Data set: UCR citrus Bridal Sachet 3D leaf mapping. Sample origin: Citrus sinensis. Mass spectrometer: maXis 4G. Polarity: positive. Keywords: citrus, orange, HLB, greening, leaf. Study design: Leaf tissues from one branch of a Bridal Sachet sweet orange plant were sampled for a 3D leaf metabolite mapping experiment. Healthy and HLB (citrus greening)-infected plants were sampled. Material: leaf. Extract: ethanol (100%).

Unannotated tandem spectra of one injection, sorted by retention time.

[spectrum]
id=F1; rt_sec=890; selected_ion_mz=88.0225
|mz|RA|
|---:|---:|
|78.000|100|
|86.505|100|
|80.527|62|

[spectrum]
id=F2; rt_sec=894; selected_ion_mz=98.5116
|mz|RA|
|---:|---:|
|96.009|100|
|87.003|100|
|90.947|13|
|86.008|6|
|97.010|5|
|88.019|5|
|88.947|4|
|91.948|4|
|78.044|3|
|77.997|3|
|87.065|3|

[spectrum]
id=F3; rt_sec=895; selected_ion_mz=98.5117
|mz|RA|
|---:|---:|
|96.009|100|
|87.004|65|
|78.000|8|
|88.006|5|
|86.863|5|
|90.944|5|
|95.011|4|
|97.009|4|
|86.007|4|
|96.917|3|
|88.950|2|

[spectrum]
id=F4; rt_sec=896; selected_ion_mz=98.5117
|mz|RA|
|---:|---:|
|87.004|100|
|96.009|84|
|86.007|10|
|97.011|5|
|90.946|3|

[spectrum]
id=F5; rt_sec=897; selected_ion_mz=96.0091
|mz|RA|
|---:|---:|
|87.004|100|
|96.008|45|
|77.999|12|
|88.004|7|
|86.005|5|
|90.945|4|
|89.003|3|

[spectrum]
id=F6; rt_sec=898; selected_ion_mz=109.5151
|mz|RA|
|---:|---:|
|87.004|100|
|96.009|40|
|77.997|8|
|90.947|7|
|99.947|7|
|106.015|5|
|97.010|5|
|86.006|5|
|99.010|5|
|105.015|5|
|100.944|3|
|107.950|2|

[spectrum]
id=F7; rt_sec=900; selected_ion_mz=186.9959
|mz|RA|
|---:|---:|
|181.951|100|
|163.940|44|
|145.929|41|
|118.942|39|
|128.949|36|
|146.962|25|
|90.949|23|
|153.955|21|
|135.945|20|
|148.981|17|
|123.938|16|
|130.972|14|
|113.962|13|
|120.964|12|
|176.958|11|
|105.930|11|
|159.972|11|
|131.974|10|
|184.962|10|
|100.944|10|
|136.956|10|
|177.977|10|
|167.917|9|
|182.958|9|
|115.943|8|
|155.974|8|
|119.973|7|
|144.919|6|
|162.948|6|

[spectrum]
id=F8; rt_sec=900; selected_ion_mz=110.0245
|mz|RA|
|---:|---:|
|87.004|100|
|96.008|33|
|99.948|27|
|90.947|12|
|105.013|12|
|106.014|9|
|99.014|8|
|86.007|7|
|101.949|7|
|97.007|5|
|77.001|5|
|107.012|4|
|95.022|4|
|98.007|4|
|91.948|3|
|90.903|3|
|100.934|3|

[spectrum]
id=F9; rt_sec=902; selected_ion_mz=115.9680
|mz|RA|
|---:|---:|
|87.004|100|
|96.010|63|
|113.962|55|
|100.944|35|
|77.999|28|
|90.946|27|
|108.958|26|
|115.966|26|
|99.952|18|
|97.012|18|
|102.948|17|
|88.005|14|
|106.013|14|
|86.067|12|
|107.015|11|
|96.994|10|
|94.013|9|
|75.934|6|
|107.951|6|
|101.941|5|
